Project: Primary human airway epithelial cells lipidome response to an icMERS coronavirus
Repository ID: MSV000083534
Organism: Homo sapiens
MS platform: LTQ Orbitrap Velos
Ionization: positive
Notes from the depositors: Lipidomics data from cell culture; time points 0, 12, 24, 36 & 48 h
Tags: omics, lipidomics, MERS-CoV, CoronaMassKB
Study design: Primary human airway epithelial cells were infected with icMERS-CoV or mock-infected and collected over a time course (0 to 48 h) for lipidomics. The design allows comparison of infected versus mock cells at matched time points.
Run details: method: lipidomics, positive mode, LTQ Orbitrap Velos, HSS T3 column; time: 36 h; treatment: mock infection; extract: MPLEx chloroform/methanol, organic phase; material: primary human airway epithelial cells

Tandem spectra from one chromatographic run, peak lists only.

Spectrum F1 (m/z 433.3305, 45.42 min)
(85.0806 340);
(99.1091 135);
(127.0725 606);
(141.0609 662);
(149.0031 101);
(167.0295 21);
(177.1805 29);
(195.0676 110);
(239.2585 27);
(275.0790 970);
(287.9968 36);
(289.0852 999);
(293.1043 255);
(307.1807 240);
(313.2281 23);
(314.3895 27);
(320.9526 93);
(322.9043 45);
(349.1209 27);
(373.4203 23);
(415.3010 183);
(416.2592 118)

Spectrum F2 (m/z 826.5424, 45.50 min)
(184.0834 440);
(473.2758 111);
(485.2695 130);
(521.5216 127);
(570.3351 135);
(641.4951 600);
(664.0499 118);
(684.4847 156);
(685.6699 189);
(725.5469 369);
(734.0647 110);
(739.6721 732);
(741.5266 999);
(742.1696 128);
(766.6276 119);
(767.4224 239);
(768.7052 281);
(782.4542 163);
(791.4930 209);
(804.2004 109);
(808.7321 860);
(809.6505 137)

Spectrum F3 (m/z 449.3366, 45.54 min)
(109.0246 58);
(123.1543 42);
(151.1309 42);
(165.0936 55);
(234.8845 41);
(323.2106 58);
(335.1386 34);
(349.3381 34);
(364.1537 47);
(365.1160 60);
(387.6661 32);
(389.3202 79);
(391.4353 142);
(392.3439 74);
(393.2860 43);
(403.3709 76);
(404.4864 38);
(413.4521 47);
(414.3636 37);
(431.3889 999);
(432.3373 182);
(433.2363 130)

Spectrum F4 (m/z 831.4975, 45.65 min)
(282.9824 999);
(549.5010 369);
(571.5037 286);
(589.6383 59);
(646.7130 22);
(813.5970 40)

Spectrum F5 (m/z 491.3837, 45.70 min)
(123.1421 48);
(151.1882 37);
(367.2086 42);
(371.2008 40);
(392.1541 50);
(393.4618 43);
(403.3380 55);
(406.2656 147);
(415.3641 52);
(417.4182 93);
(431.3625 305);
(432.3268 37);
(433.3412 133);
(447.2313 39);
(448.0658 45);
(449.3093 58);
(455.4730 92);
(456.4456 75);
(459.3293 40);
(473.4261 999);
(474.4007 142);
(483.0247 132)

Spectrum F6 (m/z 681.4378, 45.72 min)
(305.2779 185);
(341.1406 211);
(419.3375 238);
(424.3627 199);
(521.7322 519);
(557.8126 317);
(565.3634 230);
(569.5466 999);
(583.5859 300);
(596.2192 307);
(597.0601 234);
(607.5114 238);
(620.7347 221);
(621.4941 660);
(622.6004 353);
(623.4556 653);
(625.3498 378);
(638.5045 185);
(646.0592 200);
(652.6691 284);
(663.4619 456);
(664.5767 787)

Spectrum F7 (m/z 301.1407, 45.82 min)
(115.0118 137);
(147.1893 91);
(171.0921 110);
(177.0114 99);
(183.0191 88);
(184.9676 197);
(189.1172 223);
(197.0633 121);
(201.8655 190);
(204.2174 152);
(223.0799 217);
(226.2039 235);
(239.1371 343);
(240.2328 840);
(241.0455 246);
(242.9385 94);
(244.0121 238);
(255.2009 300);
(259.2860 234);
(283.2266 999);
(284.1631 439);
(292.2213 171)

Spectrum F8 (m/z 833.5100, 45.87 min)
(283.0893 999);
(284.0161 322);
(285.0565 369);
(355.1504 73);
(356.1510 100);
(549.6149 111);
(550.5131 172);
(551.6179 330);
(571.6015 105);
(572.5707 141);
(573.5422 404);
(577.3705 33);
(591.5533 98);
(648.8265 44);
(746.5437 147);
(747.4991 38);
(748.7079 100);
(759.5697 34);
(770.5658 28);
(774.7045 48);
(815.7180 140);
(816.6869 52)

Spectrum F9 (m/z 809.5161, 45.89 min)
(445.3983 34);
(453.2810 32);
(471.3290 23);
(472.4484 33);
(481.2719 49);
(491.3079 30);
(498.5867 20);
(501.3197 26);
(624.7607 23);
(626.6089 56);
(711.6754 28);
(723.7002 36);
(724.5438 999);
(725.3342 33);
(749.4806 95);
(750.5299 347);
(751.5602 70);
(774.3727 24);
(791.3179 126);
(792.1628 38);
(792.9229 33)

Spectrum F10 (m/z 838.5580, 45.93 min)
(207.9349 170);
(271.0540 175);
(461.2283 274);
(531.7858 168);
(537.3679 210);
(631.7024 447);
(646.7312 264);
(653.6448 999);
(670.8746 165);
(719.3779 188);
(724.5096 169);
(744.5343 197);
(751.7217 431);
(753.5201 760);
(756.3524 291);
(761.6278 296);
(763.1119 179);
(777.6230 226);
(779.7013 753);
(780.7268 616);
(820.7992 212);
(821.7338 229)

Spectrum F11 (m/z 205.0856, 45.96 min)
(135.1729 110);
(143.0263 54);
(147.1071 183);
(148.1926 141);
(149.1328 999);
(163.1304 386);
(163.8580 29);
(176.1186 30);
(187.1592 116);
(188.1631 270);
(189.0035 75)

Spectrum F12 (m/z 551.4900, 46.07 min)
(123.0976 103);
(150.1865 115);
(237.2588 420);
(238.2682 837);
(239.2372 999);
(240.2361 244);
(265.3333 100);
(294.3680 134);
(295.3293 173);
(466.0253 92);
(467.2880 150);
(477.4490 235);
(489.3819 98);
(491.5564 439);
(493.4973 198);
(494.7952 106);
(495.5457 105);
(515.4020 203);
(533.3719 810);
(534.4500 683);
(535.3379 132);
(543.1063 145)

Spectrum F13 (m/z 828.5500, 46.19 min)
(183.9660 125);
(449.3990 188);
(473.2686 123);
(475.2949 318);
(487.2982 185);
(569.0208 157);
(643.6811 258);
(701.6372 109);
(741.5896 999);
(743.6555 215);
(744.7181 176);
(757.0432 158);
(765.6915 266);
(768.5168 328);
(769.5067 339);
(772.6550 255);
(786.2512 166);
(792.6942 196);
(793.8613 222);
(810.5833 923);
(811.7446 466);
(819.7690 233)

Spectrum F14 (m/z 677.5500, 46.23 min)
(124.9996 29);
(184.0730 999);
(185.0766 282);
(186.0773 133)

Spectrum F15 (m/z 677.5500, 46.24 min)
(183.9942 999);
(184.9881 315);
(185.9750 124);
(658.5837 26);
(659.6158 138)

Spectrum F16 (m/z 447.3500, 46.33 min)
(85.0873 192);
(99.0917 85);
(141.0949 438);
(148.9533 45);
(167.0943 55);
(289.0884 516);
(307.1745 999);
(429.4454 124);
(430.3802 47);
(431.1173 241)

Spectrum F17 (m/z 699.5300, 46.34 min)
(146.9814 108);
(514.4578 110);
(515.4614 264);
(516.4650 682);
(639.4539 226);
(640.4570 999);
(699.5296 235)

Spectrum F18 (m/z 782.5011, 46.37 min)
(146.9814 144);
(184.0729 44);
(492.4784 24);
(514.4583 930);
(599.5013 26);
(638.4509 999);
(697.5238 206)

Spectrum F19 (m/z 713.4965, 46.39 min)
(162.9552 999);
(184.0725 27);
(416.1854 37);
(474.4670 24);
(492.4760 33);
(530.4313 109);
(654.4243 503)

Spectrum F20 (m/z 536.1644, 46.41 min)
(149.0445 510);
(167.0551 177);
(221.0838 100);
(223.0629 97);
(225.0422 28);
(239.0944 68);
(281.0505 576);
(299.0610 999);
(326.9637 27);
(341.0168 79);
(344.9757 212);
(355.0697 22);
(359.0278 150);
(415.0355 454);
(417.8557 24);
(476.8692 32);
(503.1069 28)

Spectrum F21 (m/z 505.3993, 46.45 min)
(283.0608 68);
(332.3154 58);
(355.1657 45);
(401.4721 61);
(405.4343 49);
(417.3299 66);
(429.2808 38);
(431.2171 76);
(445.4906 155);
(446.3508 50);
(447.3488 103);
(449.3122 42);
(459.3766 82);
(461.5171 62);
(469.5161 88);
(471.2145 64);
(474.2776 42);
(487.4803 999);
(488.4757 193);
(489.3049 41);
(496.8464 282);
(497.6773 42)

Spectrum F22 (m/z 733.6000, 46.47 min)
(184.0478 999);
(185.1905 164);
(413.2128 91);
(448.0216 83);
(495.2215 291);
(496.0456 87);
(547.4220 111);
(548.4927 492);
(549.5344 84);
(573.7006 110);
(592.5973 562);
(616.4460 140);
(636.6892 120);
(673.3203 98);
(674.4403 246);
(675.5691 287);
(697.6779 160);
(698.6071 88);
(714.8655 218);
(715.6738 414);
(716.6340 266);
(717.6078 109)

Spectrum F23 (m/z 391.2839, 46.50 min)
(71.1022 136);
(113.1183 344);
(149.0065 999);
(167.0388 189);
(251.0836 27);
(261.1650 174);
(279.1400 999);
(279.9214 21);
(373.3832 41)

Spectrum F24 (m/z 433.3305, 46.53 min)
(83.1035 22);
(121.0731 32);
(127.1258 408);
(141.1030 460);
(148.9848 288);
(149.9247 34);
(163.1585 35);
(275.2253 825);
(279.3064 24);
(289.1201 999);
(290.3351 24);
(293.2525 242);
(307.2536 166);
(316.3815 28);
(321.0566 102);
(322.9042 77);
(373.6832 37);
(377.3292 23);
(387.3564 21);
(415.3564 256);
(416.3118 165)

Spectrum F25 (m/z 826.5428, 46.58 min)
(92.0222 59);
(105.8459 52);
(135.1472 57);
(184.0729 999);
(207.9959 77);
(227.1997 442);
(228.2037 229);
(229.2052 89);
(238.2890 52);
(252.9967 52);
(255.2315 370);
(256.2353 250);
(257.2432 60);
(259.7279 64);
(285.1851 62);
(307.7246 54);
(312.9380 54);
(374.9607 51);
(483.4545 59);
(548.9482 53);
(641.5201 60);
(643.5274 151)

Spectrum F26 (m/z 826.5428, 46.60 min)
(184.1258 148);
(255.2298 416);
(256.2986 145);
(470.2657 245);
(576.3966 148);
(641.3312 460);
(686.4652 193);
(697.6990 136);
(707.1857 151);
(724.6842 132);
(739.6067 207);
(741.4745 425);
(749.4502 150);
(754.7853 119);
(767.0199 174);
(767.6333 999);
(768.7103 426);
(797.1882 200);
(808.7760 846);
(809.6161 535);
(817.8784 224);
(824.5149 134)

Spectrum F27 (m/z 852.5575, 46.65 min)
(110.0950 52);
(142.0424 51);
(171.8696 65);
(184.0722 108);
(286.9894 999);
(304.8099 58);
(305.0000 83);
(324.7299 49);
(354.2545 47);
(379.9148 50);
(381.7362 62);
(435.1822 61);
(454.4452 51);
(492.4748 60);
(510.8387 68);
(688.7629 57)

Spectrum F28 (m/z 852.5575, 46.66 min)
(286.9197 999);
(304.9602 41);
(499.2484 41);
(575.5746 36);
(597.1483 107);
(611.4922 60);
(654.4296 88);
(675.0337 32);
(698.5995 89);
(724.7579 35);
(750.5387 57);
(764.4237 36);
(765.5280 50);
(778.4266 49);
(792.3778 39);
(793.5676 52);
(794.7692 130);
(795.5981 45);
(810.0516 43);
(816.6801 47);
(834.4952 121);
(835.5792 92)

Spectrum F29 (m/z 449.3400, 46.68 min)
(85.1080 90);
(109.1417 59);
(123.1201 66);
(141.1476 169);
(151.1467 84);
(165.1533 101);
(179.2249 54);
(289.3356 70);
(291.2267 127);
(307.3517 73);
(308.2551 153);
(309.1634 283);
(329.2597 63);
(389.2607 76);
(391.4643 153);
(393.3067 67);
(407.4307 58);
(413.4627 117);
(431.4787 999);
(432.2903 97);
(433.1965 91);
(440.8395 68)

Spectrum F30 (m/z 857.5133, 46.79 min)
(264.9904 27);
(283.0302 999);
(575.5661 384);
(597.5555 534);
(615.5767 75)

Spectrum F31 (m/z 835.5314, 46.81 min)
(356.1461 92);
(455.2948 102);
(479.2297 260);
(480.3963 74);
(481.2928 268);
(499.2545 200);
(553.4832 76);
(575.6764 154);
(581.4550 117);
(636.6082 72);
(697.6764 84);
(700.6091 101);
(724.6744 135);
(748.6711 571);
(750.6257 999);
(761.6338 127);
(775.5624 112);
(776.8060 266);
(777.6533 107);
(817.6908 508);
(818.7529 130);
(825.2222 81)

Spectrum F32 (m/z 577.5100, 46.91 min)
(135.0888 159);
(149.1271 165);
(150.1526 121);
(163.1832 133);
(219.1338 203);
(237.2140 639);
(238.2591 748);
(239.2147 154);
(247.2821 225);
(248.2090 150);
(265.1931 819);
(266.2195 999);
(267.2728 160);
(294.2697 132);
(321.2675 316);
(322.2575 427);
(502.5645 360);
(503.5063 297);
(541.6293 141);
(559.5628 791);
(560.4598 202);
(568.8965 132)

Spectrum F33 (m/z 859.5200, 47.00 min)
(282.9526 999);
(284.0584 345);
(284.9841 216);
(479.2133 32);
(503.3094 42);
(575.5463 107);
(576.5472 169);
(577.6055 429);
(597.5879 155);
(598.6179 174);
(599.5296 654);
(605.3534 29);
(615.6934 37);
(616.6246 27);
(617.5450 93);
(674.7640 145);
(697.6401 181);
(700.6541 34);
(774.6305 69);
(785.4856 30);
(841.6069 89);
(842.4740 30)

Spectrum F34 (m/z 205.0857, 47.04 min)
(104.0951 25);
(119.1181 45);
(123.0576 68);
(135.1404 56);
(143.9163 39);
(145.1329 85);
(146.8919 79);
(148.9710 999);
(150.0800 59);
(159.0690 45);
(161.1650 52);
(163.0539 162);
(164.0647 41);
(187.0767 293)

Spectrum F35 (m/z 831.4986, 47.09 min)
(265.0138 26);
(283.0017 999);
(549.5201 351);
(571.5238 620);
(575.3482 26);
(589.6299 62)

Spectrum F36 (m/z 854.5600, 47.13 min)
(268.9551 23);
(286.9471 999);
(287.9463 222);
(549.5388 99);
(597.4387 25);
(598.4583 28);
(599.4709 30);
(700.6440 41);
(767.6637 40);
(769.7633 24);
(836.5458 91);
(837.6361 78);
(854.5707 344)

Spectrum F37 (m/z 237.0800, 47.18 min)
(116.9678 527);
(134.9783 79);
(152.9888 22);
(195.0357 999);
(237.0826 149)

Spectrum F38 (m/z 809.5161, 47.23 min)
(480.4706 44);
(481.3208 45);
(497.5427 38);
(566.6971 37);
(605.9846 39);
(624.7605 157);
(626.6772 205);
(663.6099 46);
(677.8447 49);
(678.6866 95);
(721.3499 55);
(723.7300 56);
(724.6858 999);
(729.5706 45);
(735.6327 63);
(749.6440 139);
(750.6212 877);
(751.5961 194);
(766.1222 54);
(772.4077 53);
(791.6172 279);
(803.7478 38)

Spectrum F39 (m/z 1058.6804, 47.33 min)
(465.0595 73);
(554.6855 258);
(572.6375 999);
(701.4857 50);
(716.8293 42);
(734.6851 392);
(876.7013 41);
(896.7183 751);
(897.6963 65);
(955.2859 41);
(971.8751 62);
(973.5093 148);
(975.2791 46);
(978.6112 39);
(982.6290 47);
(990.4388 75);
(998.5920 46);
(999.9750 56);
(1010.1105 40);
(1015.7351 43);
(1022.8857 54);
(1040.8578 244)

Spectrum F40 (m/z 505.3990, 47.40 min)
(121.1050 93);
(137.1340 106);
(193.1850 57);
(199.0632 76);
(251.2638 161);
(263.1809 55);
(275.8659 50);
(281.1688 99);
(336.0990 54);
(357.3462 93);
(377.2838 66);
(379.4648 57);
(405.3305 52);
(417.3104 86);
(420.4033 68);
(431.6519 91);
(442.2386 70);
(447.4474 247);
(459.5450 70);
(487.5070 999);
(488.4632 126);
(497.1550 177)

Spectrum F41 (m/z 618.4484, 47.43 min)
(182.1683 29);
(280.2023 999);
(308.2285 48);
(339.3244 427);
(600.5195 231);
(601.5122 23)

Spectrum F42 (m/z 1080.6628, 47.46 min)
(347.0931 16);
(509.1476 21);
(527.1550 19);
(756.5578 36);
(918.6099 619);
(919.6119 134);
(1080.6630 999)

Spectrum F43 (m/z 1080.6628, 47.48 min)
(918.7075 999);
(919.7428 660);
(1020.8254 61);
(1022.6083 58);
(1062.8369 49);
(1063.8315 46)

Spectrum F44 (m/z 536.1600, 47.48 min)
(149.0444 559);
(167.0549 202);
(221.0838 104);
(223.0628 108);
(225.0424 50);
(239.0943 65);
(281.0504 591);
(299.0609 999);
(326.9641 40);
(341.0163 67);
(344.9756 286);
(355.0690 29);
(359.0275 162);
(415.0352 339)

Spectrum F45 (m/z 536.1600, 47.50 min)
(281.0279 220);
(503.1458 385);
(517.7148 35);
(519.1402 999)

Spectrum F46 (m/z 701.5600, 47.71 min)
(184.0299 999);
(641.4338 100);
(642.4628 164);
(683.5718 149);
(701.5620 21)

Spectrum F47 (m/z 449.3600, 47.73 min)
(85.1049 325);
(99.0962 247);
(123.0617 28);
(141.1204 999);
(142.1114 644);
(143.0662 185);
(149.0642 31);
(151.1641 31);
(289.1655 435);
(290.2014 937);
(291.1776 816);
(307.3301 120);
(308.2317 365);
(309.1906 464);
(361.4175 30);
(389.2597 49);
(391.3474 141);
(393.1092 27);
(413.3811 32);
(431.4358 517);
(432.4167 54);
(433.2004 52)

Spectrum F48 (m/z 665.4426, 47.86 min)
(228.2179 37);
(347.3628 29);
(470.4905 35);
(505.5481 44);
(519.5278 51);
(531.8914 52);
(540.6210 43);
(541.5277 999);
(568.4421 43);
(571.5367 41);
(588.5389 43);
(589.3760 30);
(591.6366 35);
(605.4233 101);
(607.4790 284);
(609.5574 80);
(622.7147 34);
(629.5026 59);
(630.7141 150);
(647.5505 402);
(648.6490 94);
(657.1725 66)

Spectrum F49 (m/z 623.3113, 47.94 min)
(249.2135 32);
(267.2825 540);
(322.0490 314);
(567.4673 67);
(605.0625 84);
(606.2560 999)

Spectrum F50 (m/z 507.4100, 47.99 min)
(123.0738 47);
(223.0270 43);
(225.0678 171);
(235.1402 47);
(253.0748 175);
(267.2754 41);
(285.1342 35);
(334.1138 35);
(419.3775 51);
(421.2711 50);
(425.0978 41);
(447.3285 173);
(448.3918 138);
(451.4660 83);
(461.4990 118);
(471.3903 147);
(472.4758 71);
(477.5576 56);
(479.5804 38);
(489.5707 999);
(490.5800 88);
(499.3161 47)

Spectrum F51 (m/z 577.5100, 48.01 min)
(149.1288 99);
(237.2618 171);
(238.1961 128);
(239.1988 284);
(240.2482 139);
(246.2411 112);
(263.2856 118);
(264.1743 219);
(265.2831 223);
(266.2205 131);
(313.3764 173);
(319.3325 201);
(320.2756 238);
(321.3475 194);
(339.3053 477);
(340.2820 999);
(341.3782 542);
(502.5113 139);
(517.5790 100);
(519.5552 120);
(559.6340 454);
(560.4516 170)

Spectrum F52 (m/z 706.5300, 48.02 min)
(124.9995 21);
(184.0729 999);
(185.0766 252);
(186.0774 111)

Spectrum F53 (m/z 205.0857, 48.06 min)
(103.0540 53);
(104.0264 122);
(123.1508 121);
(134.0976 106);
(145.1236 63);
(148.1184 190);
(149.0825 999);
(160.0283 46);
(163.9839 236);
(187.2360 940);
(188.2420 141);
(192.9548 81)

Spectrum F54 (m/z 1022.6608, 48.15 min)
(429.1681 74);
(431.0971 89);
(518.5590 149);
(536.6340 352);
(731.7400 79);
(740.2504 125);
(766.7925 136);
(780.5017 123);
(797.5845 82);
(818.7407 84);
(879.4933 759);
(880.8344 142);
(903.6992 219);
(911.1331 114);
(935.8188 100);
(937.5874 999);
(946.8564 153);
(963.5388 95);
(964.5096 295);
(986.6454 230);
(1004.7354 268);
(1005.8204 89)

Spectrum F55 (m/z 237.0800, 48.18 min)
(116.9678 524);
(134.9783 80);
(152.9888 23);
(195.0357 999);
(237.0827 149)

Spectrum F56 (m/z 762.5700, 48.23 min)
(184.0621 141);
(185.1111 29);
(264.2488 42);
(475.3940 23);
(476.4162 20);
(575.6044 97);
(576.5656 124);
(577.6222 999);
(578.4244 51);
(621.6213 200);
(702.4547 37);
(703.5869 146);
(704.6116 100);
(719.3914 45);
(744.7114 82);
(745.6281 25)

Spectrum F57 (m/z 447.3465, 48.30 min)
(85.1094 160);
(99.1066 141);
(141.1248 617);
(149.0863 34);
(289.1283 999);
(307.1927 188)

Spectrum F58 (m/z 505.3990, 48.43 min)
(166.1106 73);
(176.1551 73);
(181.1799 78);
(251.2479 130);
(292.2154 113);
(296.3445 87);
(385.4342 111);
(389.1666 70);
(399.3422 73);
(417.2570 123);
(418.3316 54);
(445.4612 272);
(449.4226 87);
(459.4841 116);
(461.5527 146);
(469.4969 54);
(473.5798 97);
(477.5168 62);
(485.4318 160);
(487.5731 999);
(488.2738 245);
(496.9973 217)

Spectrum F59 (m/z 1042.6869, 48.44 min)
(538.6136 174);
(556.6151 999);
(718.0581 75);
(718.6931 211);
(880.5942 451);
(1024.8206 67)

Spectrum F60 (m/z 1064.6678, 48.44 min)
(527.1571 8);
(902.6164 106);
(903.6185 40);
(1064.6681 999)

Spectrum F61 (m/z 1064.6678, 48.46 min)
(527.2796 41);
(902.7614 999);
(903.7482 526)

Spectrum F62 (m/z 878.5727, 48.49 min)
(286.9418 999);
(485.3981 41);
(575.8529 44);
(599.3935 47);
(601.6630 41);
(615.6094 36);
(623.3084 42);
(675.8092 41);
(679.5581 48);
(693.7303 41);
(726.5679 99);
(728.3040 42);
(766.7830 40);
(777.6177 35);
(791.5131 77);
(793.6519 139);
(818.8138 60);
(819.7238 42);
(820.6223 38);
(842.5144 50);
(860.6636 79);
(861.6354 94)

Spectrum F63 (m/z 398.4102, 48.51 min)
(100.1296 36);
(128.1040 49);
(147.1736 53);
(199.1069 152);
(213.1175 32);
(299.1573 999);
(300.3195 77);
(323.2377 56);
(324.1370 36);
(338.2903 156);
(339.2729 56);
(351.3404 40);
(355.3213 28);
(356.3903 250);
(357.6694 30);
(363.4161 57);
(366.3769 26);
(368.3354 81);
(370.4485 116);
(380.4123 786);
(381.4106 304);
(389.2024 25)
